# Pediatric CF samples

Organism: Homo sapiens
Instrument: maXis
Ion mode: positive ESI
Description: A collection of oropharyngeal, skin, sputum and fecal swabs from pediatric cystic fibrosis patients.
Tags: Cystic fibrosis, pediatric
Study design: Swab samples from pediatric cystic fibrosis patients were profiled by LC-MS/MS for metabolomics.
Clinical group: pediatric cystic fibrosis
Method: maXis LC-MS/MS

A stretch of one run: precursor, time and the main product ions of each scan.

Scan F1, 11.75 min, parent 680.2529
mz | 678.535 | 676.514 | 664.624 | 647.598 | 646.621 | 399.216 | 367.137 | 366.137 | 365.324 | 365.239 | 365.134 | 362.243 | 361.233 | 343.222 | 338.107 | 337.103 | 325.213 | 298.274 | 284.262 | 283.260 | 279.161 | 262.237 | 255.154 | 227.200 | 208.125 | 199.146 | 195.099 | 139.075
rel_int | 2 | 3 | 2 | 2 | 2 | 2 | 3 | 18 | 2 | 2 | 100 | 2 | 2 | 2 | 8 | 38 | 1 | 2 | 7 | 12 | 2 | 2 | 1 | 5 | 2 | 2 | 2 | 2

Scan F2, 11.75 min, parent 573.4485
mz | 573.451 | 496.372 | 455.380 | 374.312 | 373.295 | 366.147 | 365.135 | 349.202 | 338.104 | 337.102 | 315.168 | 303.110 | 291.193 | 287.154 | 284.252 | 263.159 | 261.141 | 261.111 | 255.004 | 251.122 | 234.118 | 233.112 | 232.901 | 227.197 | 193.122 | 177.110 | 160.120 | 93.061
rel_int | 27 | 4 | 4 | 5 | 5 | 5 | 16 | 5 | 5 | 24 | 4 | 4 | 28 | 4 | 4 | 14 | 14 | 7 | 4 | 6 | 4 | 46 | 4 | 100 | 5 | 5 | 4 | 6

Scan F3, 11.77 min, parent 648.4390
mz | 648.441 | 646.487 | 645.494 | 622.414 | 621.409 | 563.388 | 545.361 | 506.342 | 505.334 | 467.304 | 448.294 | 447.290 | 438.285 | 409.260 | 389.254 | 380.243 | 371.235 | 338.106 | 337.103 | 331.207 | 273.183 | 267.174 | 234.174 | 233.174 | 186.121 | 175.128 | 157.118 | 117.089
rel_int | 22 | 3 | 7 | 3 | 7 | 5 | 3 | 3 | 7 | 6 | 3 | 9 | 4 | 6 | 8 | 3 | 3 | 12 | 100 | 4 | 5 | 3 | 4 | 5 | 5 | 6 | 6 | 5

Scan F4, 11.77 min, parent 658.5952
mz | 656.500 | 655.517 | 533.322 | 505.332 | 501.311 | 404.247 | 403.239 | 403.211 | 388.269 | 387.242 | 377.315 | 373.243 | 371.254 | 365.157 | 346.239 | 345.205 | 317.171 | 312.296 | 311.291 | 310.279 | 309.336 | 309.277 | 251.177 | 177.109 | 173.105 | 117.090 | 115.073 | 107.083
rel_int | 2 | 4 | 3 | 2 | 2 | 4 | 2 | 2 | 2 | 2 | 2 | 4 | 3 | 2 | 2 | 2 | 2 | 5 | 23 | 28 | 3 | 100 | 2 | 2 | 3 | 3 | 3 | 3

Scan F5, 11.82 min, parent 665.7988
mz | 663.555 | 663.475 | 621.419 | 564.377 | 563.378 | 553.866 | 506.344 | 505.330 | 503.313 | 496.325 | 467.822 | 447.291 | 389.249 | 371.241 | 366.143 | 365.138 | 351.224 | 313.194 | 267.156 | 233.171 | 209.112 | 187.125 | 186.126 | 177.117 | 175.132 | 157.121 | 117.085 | 115.071
rel_int | 100 | 6 | 7 | 4 | 7 | 4 | 4 | 6 | 5 | 6 | 3 | 10 | 10 | 4 | 7 | 11 | 3 | 4 | 5 | 12 | 4 | 3 | 5 | 4 | 10 | 4 | 6 | 9

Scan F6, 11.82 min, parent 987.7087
mz | 987.711 | 986.205 | 985.733 | 985.224 | 984.722 | 983.736 | 911.631 | 795.543 | 793.531 | 621.418 | 503.318 | 407.298 | 331.728 | 302.197 | 293.705 | 291.208 | 271.210 | 270.706 | 244.161 | 234.173 | 233.167 | 214.137 | 186.119 | 175.129 | 159.132 | 157.117 | 117.088 | 99.076
rel_int | 100 | 38 | 26 | 40 | 68 | 29 | 26 | 21 | 19 | 35 | 20 | 22 | 21 | 21 | 24 | 22 | 25 | 32 | 28 | 22 | 45 | 33 | 20 | 69 | 31 | 62 | 83 | 19

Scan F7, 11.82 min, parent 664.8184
mz | 622.420 | 621.415 | 563.378 | 561.380 | 505.337 | 503.315 | 466.304 | 448.289 | 447.296 | 445.268 | 409.270 | 389.250 | 365.133 | 345.242 | 325.199 | 312.294 | 302.207 | 291.213 | 267.158 | 234.177 | 233.174 | 231.162 | 215.139 | 186.123 | 175.130 | 117.088 | 115.076 | 99.076
rel_int | 22 | 37 | 53 | 35 | 59 | 24 | 22 | 28 | 54 | 37 | 31 | 27 | 96 | 21 | 51 | 22 | 21 | 45 | 30 | 21 | 75 | 20 | 30 | 21 | 100 | 72 | 29 | 36

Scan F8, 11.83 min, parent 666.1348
mz | 664.557 | 663.554 | 622.427 | 621.417 | 619.402 | 563.374 | 561.360 | 505.336 | 467.311 | 448.296 | 447.292 | 445.277 | 409.766 | 389.290 | 389.253 | 387.238 | 365.130 | 325.201 | 292.220 | 291.214 | 279.188 | 233.171 | 215.157 | 186.119 | 175.130 | 157.119 | 117.089 | 115.070
rel_int | 53 | 100 | 6 | 16 | 7 | 13 | 5 | 19 | 8 | 7 | 14 | 7 | 5 | 4 | 10 | 5 | 17 | 8 | 4 | 5 | 6 | 19 | 4 | 5 | 20 | 8 | 11 | 11

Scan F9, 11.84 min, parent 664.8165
mz | 621.416 | 564.384 | 563.378 | 554.366 | 505.339 | 503.317 | 496.328 | 447.291 | 409.264 | 389.251 | 387.232 | 365.135 | 331.206 | 325.196 | 291.215 | 273.190 | 267.156 | 247.824 | 244.163 | 233.172 | 215.160 | 193.138 | 175.130 | 167.105 | 157.117 | 137.101 | 117.088 | 115.071
rel_int | 38 | 16 | 39 | 18 | 50 | 16 | 21 | 57 | 25 | 22 | 19 | 29 | 28 | 50 | 42 | 26 | 17 | 16 | 22 | 28 | 20 | 20 | 100 | 17 | 23 | 17 | 58 | 21

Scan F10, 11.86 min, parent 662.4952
mz | 662.493 | 660.614 | 660.528 | 621.420 | 619.408 | 563.372 | 505.338 | 503.311 | 448.291 | 447.287 | 446.282 | 445.278 | 389.248 | 387.237 | 371.239 | 312.297 | 311.291 | 310.279 | 309.277 | 291.214 | 244.159 | 234.173 | 233.172 | 215.139 | 186.120 | 175.131 | 157.119 | 117.089
rel_int | 21 | 21 | 25 | 47 | 27 | 57 | 68 | 29 | 26 | 45 | 23 | 24 | 55 | 32 | 25 | 43 | 100 | 82 | 69 | 27 | 31 | 23 | 84 | 37 | 26 | 94 | 63 | 54

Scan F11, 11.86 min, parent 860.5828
mz | 858.803 | 858.659 | 858.604 | 857.753 | 857.646 | 815.581 | 814.574 | 793.664 | 793.602 | 792.600 | 705.635 | 680.017 | 641.433 | 621.409 | 609.935 | 547.423 | 496.335 | 465.380 | 447.291 | 425.376 | 389.240 | 352.239 | 287.196 | 233.177 | 181.091 | 159.133 | 137.103 | 126.097
rel_int | 9 | 8 | 10 | 8 | 15 | 7 | 11 | 8 | 51 | 100 | 12 | 8 | 8 | 13 | 8 | 7 | 8 | 9 | 8 | 14 | 8 | 8 | 7 | 11 | 7 | 9 | 8 | 9

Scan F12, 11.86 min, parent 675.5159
mz | 675.516 | 673.505 | 672.524 | 642.442 | 607.468 | 563.392 | 448.290 | 393.251 | 391.239 | 389.228 | 377.231 | 366.140 | 365.134 | 362.255 | 359.230 | 357.144 | 337.105 | 309.288 | 308.265 | 307.260 | 301.175 | 284.268 | 283.260 | 226.948 | 201.130 | 184.135 | 183.141 | 133.097
rel_int | 40 | 16 | 5 | 3 | 4 | 12 | 3 | 3 | 4 | 8 | 3 | 3 | 100 | 4 | 3 | 3 | 38 | 3 | 4 | 5 | 3 | 11 | 57 | 5 | 3 | 5 | 3 | 4

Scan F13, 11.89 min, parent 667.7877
mz | 667.788 | 665.567 | 664.554 | 622.431 | 621.417 | 564.377 | 563.376 | 525.352 | 505.333 | 496.829 | 495.321 | 467.306 | 447.293 | 438.783 | 438.286 | 409.267 | 389.250 | 385.232 | 380.242 | 365.132 | 273.185 | 267.152 | 233.173 | 186.120 | 175.130 | 157.120 | 117.088 | 115.073
rel_int | 100 | 76 | 59 | 21 | 40 | 16 | 31 | 14 | 41 | 13 | 16 | 32 | 35 | 21 | 26 | 25 | 36 | 14 | 16 | 21 | 17 | 14 | 32 | 18 | 48 | 22 | 18 | 16

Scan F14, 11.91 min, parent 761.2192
mz | 759.573 | 737.504 | 679.458 | 677.437 | 622.419 | 621.419 | 563.377 | 558.413 | 554.377 | 524.335 | 505.334 | 485.331 | 467.305 | 447.283 | 446.225 | 445.299 | 445.229 | 389.251 | 349.254 | 309.282 | 302.208 | 233.170 | 215.150 | 186.119 | 175.129 | 157.116 | 117.085 | 99.075
rel_int | 34 | 34 | 39 | 20 | 21 | 19 | 39 | 20 | 25 | 19 | 46 | 18 | 23 | 34 | 17 | 16 | 20 | 33 | 24 | 20 | 21 | 100 | 26 | 17 | 79 | 49 | 21 | 17

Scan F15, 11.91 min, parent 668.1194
mz | 668.122 | 666.575 | 665.566 | 664.554 | 622.420 | 621.416 | 564.387 | 563.376 | 505.334 | 496.829 | 496.329 | 467.309 | 447.288 | 438.785 | 438.279 | 409.266 | 389.249 | 380.244 | 365.133 | 331.210 | 325.195 | 273.182 | 233.173 | 186.120 | 175.129 | 157.118 | 117.087 | 115.071
rel_int | 100 | 30 | 73 | 52 | 22 | 60 | 23 | 35 | 43 | 20 | 25 | 50 | 56 | 30 | 34 | 24 | 49 | 33 | 60 | 27 | 34 | 20 | 34 | 26 | 21 | 27 | 36 | 20

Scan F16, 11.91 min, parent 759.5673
mz | 757.562 | 756.595 | 738.521 | 737.506 | 732.543 | 679.452 | 621.433 | 563.376 | 554.364 | 505.327 | 467.303 | 465.336 | 447.288 | 445.226 | 438.283 | 389.245 | 347.238 | 293.205 | 291.217 | 273.182 | 235.162 | 233.170 | 215.142 | 186.122 | 175.129 | 159.133 | 117.086 | 115.071
rel_int | 37 | 16 | 19 | 29 | 16 | 23 | 27 | 17 | 31 | 24 | 36 | 16 | 21 | 28 | 19 | 18 | 18 | 16 | 40 | 16 | 20 | 45 | 22 | 41 | 100 | 25 | 46 | 28

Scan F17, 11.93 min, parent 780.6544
mz | 780.657 | 778.628 | 778.592 | 777.625 | 777.552 | 634.368 | 497.371 | 483.374 | 461.286 | 439.293 | 409.269 | 393.337 | 386.274 | 367.205 | 326.874 | 301.167 | 283.258 | 257.236 | 256.230 | 255.230 | 227.127 | 226.953 | 199.131 | 164.916 | 119.083 | 113.132 | 109.096 | 87.074
rel_int | 19 | 7 | 10 | 6 | 9 | 6 | 7 | 7 | 7 | 6 | 7 | 6 | 6 | 7 | 6 | 6 | 19 | 7 | 7 | 100 | 6 | 8 | 7 | 6 | 6 | 7 | 11 | 7

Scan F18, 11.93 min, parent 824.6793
mz | 824.679 | 822.673 | 822.622 | 822.564 | 822.231 | 821.655 | 768.563 | 754.510 | 668.780 | 513.368 | 453.390 | 447.363 | 371.228 | 299.255 | 297.274 | 291.234 | 280.200 | 256.262 | 256.236 | 255.229 | 217.163 | 179.144 | 163.147 | 153.124 | 134.096 | 134.076 | 117.094 | 110.065
rel_int | 41 | 11 | 19 | 9 | 12 | 18 | 8 | 8 | 8 | 10 | 9 | 10 | 8 | 11 | 11 | 9 | 12 | 17 | 8 | 100 | 10 | 8 | 9 | 8 | 11 | 8 | 11 | 8

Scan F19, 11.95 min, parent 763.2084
mz | 761.578 | 760.590 | 759.575 | 737.502 | 679.460 | 621.419 | 616.467 | 564.383 | 563.372 | 506.338 | 505.339 | 496.331 | 447.292 | 445.292 | 445.225 | 438.281 | 425.322 | 409.768 | 389.252 | 291.209 | 267.171 | 233.172 | 215.160 | 186.120 | 175.128 | 157.120 | 117.086 | 115.075
rel_int | 50 | 17 | 22 | 36 | 32 | 21 | 18 | 23 | 20 | 21 | 22 | 31 | 48 | 19 | 20 | 29 | 20 | 20 | 33 | 25 | 21 | 64 | 28 | 18 | 45 | 58 | 100 | 18

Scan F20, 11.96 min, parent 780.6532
mz | 780.660 | 778.674 | 777.653 | 777.596 | 777.544 | 584.888 | 495.318 | 467.195 | 425.405 | 369.325 | 355.279 | 317.206 | 317.171 | 301.191 | 297.284 | 283.265 | 283.219 | 257.250 | 255.230 | 251.160 | 227.158 | 208.137 | 191.142 | 175.151 | 121.099 | 115.107 | 113.129 | 77.034
rel_int | 36 | 10 | 9 | 10 | 11 | 7 | 7 | 7 | 8 | 6 | 8 | 8 | 6 | 9 | 11 | 25 | 7 | 8 | 100 | 6 | 7 | 7 | 7 | 9 | 8 | 7 | 7 | 8

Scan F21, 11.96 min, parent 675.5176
mz | 675.519 | 673.491 | 672.593 | 564.391 | 563.401 | 451.260 | 420.314 | 395.248 | 393.271 | 390.242 | 389.229 | 366.140 | 365.134 | 360.181 | 345.240 | 342.218 | 337.103 | 326.276 | 309.281 | 307.264 | 295.152 | 284.263 | 283.260 | 201.166 | 191.109 | 183.113 | 155.176 | 95.081
rel_int | 35 | 13 | 2 | 5 | 3 | 3 | 2 | 2 | 2 | 4 | 8 | 6 | 100 | 3 | 2 | 2 | 30 | 3 | 3 | 2 | 3 | 10 | 43 | 3 | 2 | 2 | 3 | 3

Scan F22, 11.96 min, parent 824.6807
mz | 824.684 | 822.907 | 822.635 | 821.605 | 761.533 | 757.603 | 619.501 | 543.383 | 505.321 | 325.274 | 315.291 | 300.267 | 275.265 | 275.162 | 271.262 | 256.237 | 255.231 | 207.135 | 135.115 | 135.096 | 133.082 | 127.147 | 127.108 | 123.072 | 120.084 | 119.089 | 115.051 | 97.017
rel_int | 43 | 6 | 13 | 7 | 6 | 6 | 7 | 6 | 6 | 6 | 10 | 12 | 7 | 9 | 7 | 16 | 100 | 8 | 6 | 6 | 18 | 6 | 7 | 6 | 7 | 7 | 8 | 6

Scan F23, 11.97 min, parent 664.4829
mz | 622.422 | 621.418 | 564.377 | 563.376 | 505.333 | 503.322 | 467.305 | 447.294 | 438.287 | 429.278 | 409.264 | 389.250 | 380.245 | 331.205 | 291.215 | 273.183 | 255.154 | 244.162 | 233.171 | 215.141 | 186.121 | 175.130 | 157.118 | 157.100 | 117.088 | 115.070 | 108.081 | 99.075
rel_int | 19 | 71 | 25 | 71 | 80 | 20 | 25 | 74 | 27 | 22 | 24 | 50 | 33 | 19 | 35 | 24 | 22 | 22 | 100 | 28 | 63 | 77 | 47 | 21 | 67 | 31 | 21 | 18

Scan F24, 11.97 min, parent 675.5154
mz | 675.517 | 673.492 | 643.491 | 563.380 | 543.439 | 495.446 | 447.297 | 418.244 | 389.254 | 387.234 | 365.133 | 361.247 | 359.243 | 353.249 | 337.102 | 333.179 | 307.262 | 301.176 | 284.260 | 283.259 | 265.110 | 264.131 | 203.017 | 179.171 | 167.139 | 158.960 | 152.112 | 133.081
rel_int | 39 | 8 | 3 | 2 | 2 | 2 | 3 | 2 | 2 | 2 | 100 | 2 | 2 | 2 | 41 | 3 | 5 | 3 | 5 | 30 | 2 | 3 | 2 | 2 | 2 | 3 | 2 | 2

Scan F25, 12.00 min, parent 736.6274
mz | 733.643 | 733.578 | 702.624 | 603.499 | 583.896 | 535.441 | 482.325 | 453.301 | 411.359 | 395.247 | 363.268 | 351.209 | 349.274 | 344.288 | 298.274 | 297.275 | 284.261 | 283.261 | 256.244 | 256.221 | 255.230 | 222.167 | 197.226 | 183.099 | 159.115 | 155.141 | 151.112 | 137.091
rel_int | 10 | 7 | 6 | 7 | 7 | 7 | 8 | 20 | 6 | 6 | 6 | 6 | 7 | 6 | 6 | 19 | 7 | 18 | 10 | 12 | 100 | 6 | 8 | 6 | 8 | 6 | 7 | 7

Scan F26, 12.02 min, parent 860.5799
mz | 858.672 | 857.696 | 857.601 | 856.650 | 853.592 | 815.583 | 814.577 | 795.604 | 794.597 | 793.601 | 792.786 | 792.595 | 737.507 | 664.630 | 591.840 | 543.440 | 505.348 | 447.289 | 423.282 | 227.169 | 225.026 | 217.189 | 197.129 | 175.170 | 154.091 | 123.130 | 119.087 | 93.051
rel_int | 4 | 16 | 9 | 6 | 5 | 8 | 5 | 5 | 12 | 71 | 5 | 100 | 5 | 5 | 5 | 7 | 4 | 4 | 5 | 6 | 6 | 6 | 6 | 5 | 5 | 6 | 5 | 4

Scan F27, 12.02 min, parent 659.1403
mz | 657.504 | 655.516 | 621.421 | 563.378 | 541.402 | 505.333 | 496.336 | 448.291 | 447.301 | 425.314 | 407.295 | 389.254 | 367.261 | 312.293 | 311.295 | 310.281 | 309.278 | 291.214 | 283.260 | 234.172 | 233.178 | 195.118 | 175.131 | 157.121 | 133.082 | 117.087 | 115.071 | 108.081
rel_int | 14 | 5 | 8 | 10 | 5 | 6 | 4 | 4 | 6 | 7 | 6 | 6 | 6 | 6 | 20 | 28 | 100 | 8 | 5 | 5 | 10 | 6 | 13 | 5 | 4 | 10 | 8 | 4

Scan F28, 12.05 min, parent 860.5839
mz | 858.637 | 857.642 | 857.584 | 853.575 | 815.073 | 797.535 | 795.606 | 794.603 | 793.600 | 792.593 | 554.364 | 550.492 | 549.429 | 527.457 | 525.849 | 496.829 | 457.337 | 438.278 | 407.368 | 365.128 | 305.165 | 233.172 | 226.951 | 211.137 | 166.129 | 163.143 | 157.121 | 101.095
rel_int | 5 | 4 | 5 | 4 | 4 | 4 | 7 | 11 | 34 | 100 | 4 | 4 | 6 | 4 | 4 | 4 | 4 | 4 | 4 | 4 | 4 | 10 | 4 | 4 | 5 | 4 | 6 | 4

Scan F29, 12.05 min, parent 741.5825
mz | 741.585 | 739.601 | 739.534 | 738.599 | 737.577 | 696.452 | 676.583 | 667.472 | 543.400 | 530.341 | 487.297 | 456.279 | 438.290 | 429.286 | 375.219 | 303.177 | 283.257 | 273.182 | 262.258 | 257.231 | 256.228 | 255.229 | 234.176 | 233.174 | 229.195 | 215.113 | 173.091 | 110.101
rel_int | 100 | 48 | 15 | 14 | 14 | 9 | 11 | 8 | 7 | 7 | 8 | 14 | 7 | 11 | 8 | 8 | 8 | 8 | 8 | 10 | 9 | 20 | 10 | 8 | 8 | 7 | 8 | 11

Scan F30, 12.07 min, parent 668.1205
mz | 668.123 | 665.561 | 664.560 | 621.419 | 563.376 | 505.332 | 496.827 | 496.328 | 467.807 | 467.307 | 447.291 | 438.287 | 409.770 | 409.267 | 390.251 | 389.247 | 380.244 | 365.138 | 313.193 | 291.214 | 273.187 | 244.160 | 233.170 | 215.143 | 186.121 | 175.129 | 157.118 | 117.088
rel_int | 100 | 45 | 26 | 49 | 40 | 54 | 32 | 43 | 22 | 33 | 55 | 33 | 28 | 35 | 20 | 52 | 29 | 21 | 22 | 20 | 26 | 22 | 44 | 38 | 46 | 34 | 27 | 28

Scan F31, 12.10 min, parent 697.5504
mz | 695.628 | 695.575 | 695.530 | 633.553 | 631.469 | 469.323 | 439.315 | 425.297 | 415.284 | 413.299 | 413.263 | 411.250 | 385.228 | 383.320 | 383.216 | 381.100 | 341.249 | 329.205 | 280.267 | 269.132 | 255.229 | 247.095 | 235.050 | 232.899 | 193.111 | 185.134 | 128.104 | 121.095
rel_int | 31 | 100 | 67 | 17 | 43 | 20 | 32 | 20 | 16 | 15 | 22 | 32 | 31 | 15 | 15 | 18 | 15 | 14 | 15 | 17 | 18 | 16 | 20 | 18 | 17 | 30 | 19 | 18

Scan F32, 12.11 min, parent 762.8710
mz | 759.567 | 737.505 | 679.462 | 622.419 | 621.413 | 564.381 | 563.378 | 525.353 | 506.335 | 505.329 | 496.334 | 467.306 | 447.289 | 445.290 | 445.229 | 409.271 | 389.249 | 380.244 | 331.205 | 291.218 | 234.176 | 233.170 | 215.138 | 175.130 | 157.120 | 117.086 | 101.094 | 99.075
rel_int | 42 | 45 | 80 | 31 | 56 | 25 | 45 | 36 | 25 | 47 | 36 | 34 | 32 | 31 | 21 | 37 | 25 | 21 | 27 | 31 | 30 | 76 | 23 | 100 | 55 | 79 | 20 | 22

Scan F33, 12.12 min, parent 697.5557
mz | 697.558 | 695.594 | 695.533 | 695.473 | 694.633 | 694.515 | 680.614 | 632.460 | 631.469 | 449.186 | 415.272 | 415.241 | 413.262 | 411.294 | 401.219 | 387.207 | 383.328 | 311.293 | 309.277 | 303.131 | 278.250 | 256.235 | 233.082 | 205.152 | 158.953 | 147.116 | 122.105 | 117.085
rel_int | 100 | 13 | 43 | 8 | 10 | 8 | 9 | 8 | 24 | 8 | 8 | 10 | 23 | 10 | 9 | 13 | 9 | 10 | 13 | 10 | 9 | 7 | 8 | 14 | 9 | 8 | 8 | 7

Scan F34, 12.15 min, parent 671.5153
mz | 671.515 | 669.789 | 669.522 | 669.462 | 669.125 | 668.798 | 668.459 | 668.128 | 667.787 | 653.556 | 609.492 | 603.510 | 602.512 | 429.279 | 389.228 | 388.251 | 387.246 | 385.229 | 365.126 | 359.221 | 333.166 | 329.242 | 309.275 | 282.133 | 281.139 | 235.130 | 190.129 | 181.119
rel_int | 30 | 4 | 8 | 9 | 10 | 30 | 66 | 64 | 100 | 4 | 5 | 7 | 13 | 4 | 12 | 11 | 17 | 7 | 5 | 5 | 7 | 9 | 10 | 5 | 6 | 5 | 4 | 5

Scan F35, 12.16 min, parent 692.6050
mz | 689.547 | 689.514 | 668.136 | 667.786 | 667.458 | 438.298 | 435.290 | 431.273 | 421.354 | 411.241 | 377.238 | 371.325 | 346.213 | 327.192 | 298.279 | 297.274 | 283.265 | 256.234 | 255.231 | 236.168 | 229.150 | 216.922 | 194.128 | 155.083 | 147.114 | 133.079 | 111.115 | 95.047
rel_int | 10 | 11 | 7 | 21 | 19 | 6 | 9 | 6 | 7 | 7 | 8 | 6 | 6 | 7 | 7 | 8 | 20 | 23 | 100 | 6 | 7 | 6 | 8 | 6 | 6 | 10 | 6 | 7

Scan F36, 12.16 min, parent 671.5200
mz | 671.516 | 669.518 | 669.485 | 669.128 | 668.792 | 668.550 | 668.460 | 668.114 | 667.785 | 667.451 | 635.434 | 603.521 | 602.510 | 468.804 | 389.230 | 387.244 | 367.350 | 366.135 | 311.289 | 309.277 | 281.142 | 264.129 | 263.127 | 235.152 | 230.157 | 215.138 | 158.119 | 115.071
rel_int | 39 | 10 | 7 | 10 | 41 | 7 | 63 | 93 | 100 | 12 | 6 | 10 | 17 | 6 | 16 | 33 | 13 | 9 | 7 | 11 | 6 | 10 | 15 | 6 | 7 | 7 | 6 | 6

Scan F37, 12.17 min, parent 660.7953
mz | 622.410 | 621.424 | 563.381 | 561.360 | 558.416 | 505.333 | 447.291 | 407.306 | 389.250 | 371.240 | 367.268 | 331.206 | 312.294 | 311.292 | 310.281 | 309.277 | 292.218 | 291.214 | 233.171 | 231.159 | 186.123 | 175.130 | 166.131 | 157.115 | 157.102 | 117.086 | 115.072 | 99.075
rel_int | 7 | 21 | 24 | 8 | 6 | 17 | 24 | 7 | 20 | 6 | 7 | 10 | 7 | 17 | 14 | 100 | 6 | 19 | 25 | 7 | 11 | 56 | 8 | 8 | 8 | 55 | 7 | 10

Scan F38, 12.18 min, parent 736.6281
mz | 734.636 | 733.987 | 733.604 | 719.610 | 703.556 | 603.533 | 602.510 | 505.342 | 477.304 | 457.215 | 329.980 | 297.272 | 284.264 | 283.265 | 259.135 | 256.232 | 255.229 | 244.222 | 234.187 | 233.176 | 225.168 | 191.187 | 183.208 | 178.132 | 177.105 | 159.110 | 133.084 | 109.100
rel_int | 4 | 3 | 3 | 3 | 3 | 4 | 4 | 4 | 3 | 3 | 3 | 3 | 5 | 9 | 3 | 16 | 100 | 3 | 3 | 6 | 3 | 5 | 5 | 4 | 3 | 5 | 11 | 3

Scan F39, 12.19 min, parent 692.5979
mz | 690.540 | 690.475 | 689.645 | 689.537 | 676.629 | 668.453 | 668.121 | 667.445 | 492.546 | 467.335 | 405.253 | 311.283 | 309.281 | 298.277 | 296.895 | 284.266 | 283.258 | 281.240 | 257.232 | 256.232 | 255.228 | 245.161 | 243.134 | 227.136 | 226.945 | 197.110 | 167.110 | 158.961
rel_int | 5 | 6 | 6 | 13 | 5 | 9 | 14 | 10 | 5 | 5 | 5 | 7 | 6 | 5 | 5 | 9 | 25 | 5 | 6 | 24 | 100 | 5 | 5 | 5 | 5 | 5 | 5 | 9

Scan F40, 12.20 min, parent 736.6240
mz | 736.627 | 734.598 | 733.641 | 602.519 | 479.305 | 468.310 | 453.298 | 453.264 | 451.283 | 436.321 | 371.359 | 351.230 | 297.268 | 283.259 | 256.233 | 255.229 | 254.210 | 216.922 | 215.181 | 207.208 | 207.134 | 195.137 | 183.209 | 152.113 | 140.972 | 133.023 | 109.066 | 83.082
rel_int | 14 | 5 | 2 | 3 | 3 | 3 | 7 | 3 | 3 | 2 | 2 | 3 | 3 | 10 | 16 | 100 | 3 | 2 | 3 | 2 | 3 | 3 | 4 | 2 | 3 | 3 | 3 | 3

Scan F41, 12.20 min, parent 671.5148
mz | 671.514 | 669.505 | 668.794 | 668.538 | 668.454 | 668.119 | 667.793 | 667.454 | 603.516 | 602.521 | 505.337 | 447.293 | 389.234 | 388.258 | 387.248 | 371.241 | 359.216 | 329.240 | 310.278 | 309.280 | 281.138 | 264.130 | 263.126 | 253.138 | 235.133 | 215.160 | 211.162 | 158.968
rel_int | 64 | 16 | 20 | 7 | 75 | 68 | 100 | 8 | 7 | 10 | 7 | 10 | 10 | 9 | 40 | 6 | 9 | 7 | 7 | 10 | 30 | 7 | 48 | 7 | 11 | 8 | 7 | 7

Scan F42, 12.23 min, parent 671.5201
mz | 671.517 | 669.654 | 669.563 | 669.506 | 669.456 | 669.117 | 668.795 | 668.452 | 668.119 | 667.783 | 667.435 | 631.459 | 602.505 | 563.367 | 447.318 | 388.253 | 387.249 | 366.139 | 333.166 | 325.192 | 301.168 | 281.134 | 277.187 | 263.126 | 263.087 | 227.130 | 219.099 | 151.106
rel_int | 69 | 7 | 10 | 10 | 14 | 23 | 29 | 87 | 61 | 85 | 9 | 9 | 10 | 9 | 7 | 14 | 100 | 14 | 7 | 7 | 8 | 23 | 7 | 22 | 13 | 9 | 7 | 16

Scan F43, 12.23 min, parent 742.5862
mz | 742.590 | 740.591 | 740.538 | 739.606 | 676.606 | 676.532 | 632.955 | 540.406 | 456.319 | 427.261 | 398.380 | 397.376 | 362.915 | 349.188 | 320.192 | 307.265 | 301.220 | 261.145 | 255.231 | 251.172 | 234.193 | 221.139 | 207.117 | 195.134 | 189.138 | 161.133 | 147.015 | 139.067
rel_int | 100 | 15 | 8 | 32 | 8 | 14 | 7 | 8 | 10 | 10 | 8 | 8 | 7 | 11 | 7 | 15 | 9 | 8 | 15 | 8 | 7 | 7 | 8 | 9 | 9 | 10 | 9 | 8

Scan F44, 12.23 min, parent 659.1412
mz | 657.504 | 656.547 | 656.490 | 655.523 | 563.380 | 505.328 | 459.308 | 447.289 | 445.317 | 389.244 | 380.244 | 349.258 | 347.239 | 331.229 | 317.162 | 313.191 | 311.292 | 310.277 | 309.278 | 234.174 | 233.171 | 230.203 | 175.128 | 159.133 | 157.096 | 117.087 | 115.071 | 100.079
rel_int | 17 | 8 | 12 | 9 | 10 | 8 | 6 | 6 | 6 | 9 | 6 | 7 | 7 | 7 | 8 | 7 | 27 | 13 | 100 | 8 | 30 | 6 | 22 | 6 | 6 | 28 | 9 | 6

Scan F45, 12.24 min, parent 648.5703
mz | 646.510 | 646.474 | 645.498 | 582.445 | 362.236 | 361.230 | 342.329 | 338.106 | 337.237 | 337.101 | 337.046 | 336.995 | 335.229 | 305.156 | 283.267 | 256.231 | 255.228 | 203.108 | 163.109 | 157.122 | 145.098 | 121.100 | 117.088
rel_int | 2 | 1 | 2 | 1 | 1 | 1 | 1 | 10 | 1 | 100 | 1 | 2 | 1 | 1 | 1 | 4 | 10 | 1 | 1 | 1 | 1 | 1 | 1

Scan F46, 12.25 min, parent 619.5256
mz | 619.524 | 617.464 | 379.740 | 371.237 | 366.855 | 365.128 | 339.245 | 337.103 | 335.200 | 333.202 | 325.214 | 312.295 | 311.285 | 311.203 | 310.283 | 309.276 | 291.011 | 262.242 | 223.145 | 211.093 | 209.083 | 191.066 | 183.099 | 171.098 | 167.142 | 137.090 | 135.117 | 132.982
rel_int | 100 | 5 | 2 | 2 | 2 | 3 | 2 | 3 | 2 | 15 | 2 | 5 | 8 | 2 | 8 | 12 | 3 | 4 | 2 | 4 | 2 | 2 | 3 | 2 | 2 | 2 | 2 | 2

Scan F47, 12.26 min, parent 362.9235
mz | 361.226 | 361.197 | 243.100 | 226.948 | 164.065 | 163.072 | 123.081 | 105.060 | 105.030 | 90.970 | 77.033
rel_int | 5 | 5 | 19 | 11 | 8 | 100 | 7 | 5 | 84 | 6 | 6

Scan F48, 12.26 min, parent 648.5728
mz | 645.499 | 537.278 | 496.827 | 496.327 | 408.253 | 393.277 | 373.282 | 370.121 | 361.237 | 338.108 | 337.103 | 310.279 | 309.295 | 308.154 | 284.262 | 283.266 | 256.234 | 255.229 | 208.173 | 207.101 | 191.066 | 167.100 | 155.104 | 149.134 | 133.080 | 120.089 | 119.082
rel_int | 2 | 1 | 1 | 1 | 2 | 1 | 1 | 1 | 1 | 12 | 100 | 2 | 2 | 1 | 2 | 3 | 5 | 18 | 1 | 1 | 1 | 1 | 2 | 1 | 1 | 1 | 1

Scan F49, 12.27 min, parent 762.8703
mz | 737.501 | 680.467 | 679.457 | 621.413 | 563.375 | 505.329 | 496.321 | 467.308 | 447.293 | 445.291 | 438.282 | 409.261 | 389.249 | 380.248 | 291.209 | 273.186 | 244.159 | 233.171 | 186.123 | 176.132 | 175.129 | 159.133 | 157.118 | 137.105 | 117.087 | 115.072 | 108.082 | 87.038
rel_int | 55 | 21 | 38 | 40 | 34 | 43 | 27 | 38 | 58 | 28 | 30 | 32 | 37 | 29 | 30 | 22 | 26 | 67 | 45 | 20 | 72 | 20 | 55 | 28 | 100 | 48 | 26 | 24

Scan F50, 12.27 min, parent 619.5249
mz | 619.523 | 617.470 | 616.538 | 335.207 | 334.207 | 333.201 | 312.291 | 311.293 | 310.281 | 309.328 | 309.276 | 285.154 | 283.263 | 262.245 | 259.170 | 253.210 | 211.077 | 210.107 | 195.096 | 180.981 | 156.087 | 152.993 | 151.108 | 151.076 | 149.094 | 146.100 | 133.081 | 123.112
rel_int | 100 | 5 | 3 | 2 | 2 | 8 | 3 | 7 | 5 | 2 | 15 | 2 | 2 | 3 | 2 | 2 | 2 | 2 | 2 | 3 | 2 | 2 | 2 | 2 | 2 | 2 | 2 | 2

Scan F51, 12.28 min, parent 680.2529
mz | 677.590 | 677.448 | 621.439 | 447.288 | 425.304 | 389.255 | 367.141 | 366.137 | 365.135 | 339.110 | 338.104 | 337.101 | 284.259 | 243.095 | 233.174 | 175.130 | 107.092 | 101.055 | 93.070
rel_int | 1 | 2 | 1 | 3 | 1 | 2 | 3 | 19 | 100 | 1 | 11 | 40 | 1 | 3 | 2 | 2 | 1 | 2 | 1
